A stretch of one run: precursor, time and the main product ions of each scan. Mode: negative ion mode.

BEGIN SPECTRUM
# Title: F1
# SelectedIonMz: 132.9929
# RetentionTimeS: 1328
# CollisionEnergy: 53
# m/e | Relative
108.0513 | 0.15
106.8655 | 0.14
101.8754 | 0.13
91.9934 | 0.19
91.9882 | 0.18
68.9958 | 1.00
END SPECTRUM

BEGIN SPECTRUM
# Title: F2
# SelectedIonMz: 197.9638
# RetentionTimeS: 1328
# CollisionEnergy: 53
# m/e | Relative
91.9915 | 0.08
86.6920 | 0.05
86.3164 | 0.04
80.6208 | 0.04
68.9959 | 0.11
66.4970 | 0.04
65.7148 | 0.04
61.9883 | 1.00
60.5719 | 0.04
55.1216 | 0.04
END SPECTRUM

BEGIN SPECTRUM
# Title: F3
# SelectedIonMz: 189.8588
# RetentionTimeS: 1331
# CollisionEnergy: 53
# m/e | Relative
189.8592 | 0.06
172.2164 | 0.01
161.8771 | 0.40
143.8664 | 0.60
139.9546 | 0.01
91.9918 | 0.03
91.8845 | 0.02
67.0720 | 0.01
61.9884 | 1.00
END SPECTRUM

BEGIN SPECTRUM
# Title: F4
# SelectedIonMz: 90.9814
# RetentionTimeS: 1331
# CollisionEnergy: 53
# m/e | Relative
67.1622 | 0.83
58.8586 | 1.00
END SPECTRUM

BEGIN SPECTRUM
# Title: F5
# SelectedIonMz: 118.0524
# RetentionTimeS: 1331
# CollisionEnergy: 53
# m/e | Relative
107.9763 | 0.65
92.9556 | 0.72
77.0442 | 0.59
74.0250 | 1.00
66.0097 | 0.64
55.0026 | 0.59
END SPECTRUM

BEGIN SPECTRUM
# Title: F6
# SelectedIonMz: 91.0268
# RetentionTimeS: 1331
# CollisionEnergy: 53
# m/e | Relative
62.7798 | 1.00
59.8640 | 0.84
56.5877 | 0.76
50.7016 | 0.75
END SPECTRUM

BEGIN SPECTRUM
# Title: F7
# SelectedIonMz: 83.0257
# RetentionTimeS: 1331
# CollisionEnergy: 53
# m/e | Relative
83.0256 | 1.00
79.3777 | 0.20
74.8962 | 0.17
73.6327 | 0.15
70.7724 | 0.15
50.4274 | 0.16
END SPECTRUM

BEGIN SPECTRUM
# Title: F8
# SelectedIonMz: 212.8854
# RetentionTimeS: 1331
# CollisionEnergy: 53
# m/e | Relative
120.9001 | 1.00
98.1107 | 0.15
91.9900 | 0.25
61.9886 | 0.68
51.9442 | 0.12
50.9208 | 0.12
END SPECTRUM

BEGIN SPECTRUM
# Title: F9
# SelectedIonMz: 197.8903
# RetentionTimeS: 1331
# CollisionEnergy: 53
# m/e | Relative
189.9019 | 0.06
91.9910 | 0.11
68.9958 | 0.10
61.9883 | 1.00
END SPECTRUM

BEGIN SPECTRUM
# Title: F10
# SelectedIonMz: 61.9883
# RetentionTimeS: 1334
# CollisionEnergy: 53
# m/e | Relative
61.9883 | 1.00
END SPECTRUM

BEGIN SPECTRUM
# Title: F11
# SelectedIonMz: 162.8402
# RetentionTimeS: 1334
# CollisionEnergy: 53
# m/e | Relative
162.8404 | 1.00
155.1743 | 0.05
103.0965 | 0.05
61.9884 | 0.21
END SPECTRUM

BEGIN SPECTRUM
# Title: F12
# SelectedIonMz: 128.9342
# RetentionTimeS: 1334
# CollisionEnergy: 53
# m/e | Relative
117.9652 | 0.11
86.6564 | 0.11
84.9436 | 1.00
80.7568 | 0.11
70.3373 | 0.09
52.7982 | 0.10
52.5831 | 0.09
52.1585 | 0.11
END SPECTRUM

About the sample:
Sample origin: Mus musculus
MS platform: Thermo Q Exactive Orbitrap
Dose: 3 µg per mouse
Treatment: intracerebroventricular leptin
Time: 4 h after injection
Material: duodenum intestinal content
Sample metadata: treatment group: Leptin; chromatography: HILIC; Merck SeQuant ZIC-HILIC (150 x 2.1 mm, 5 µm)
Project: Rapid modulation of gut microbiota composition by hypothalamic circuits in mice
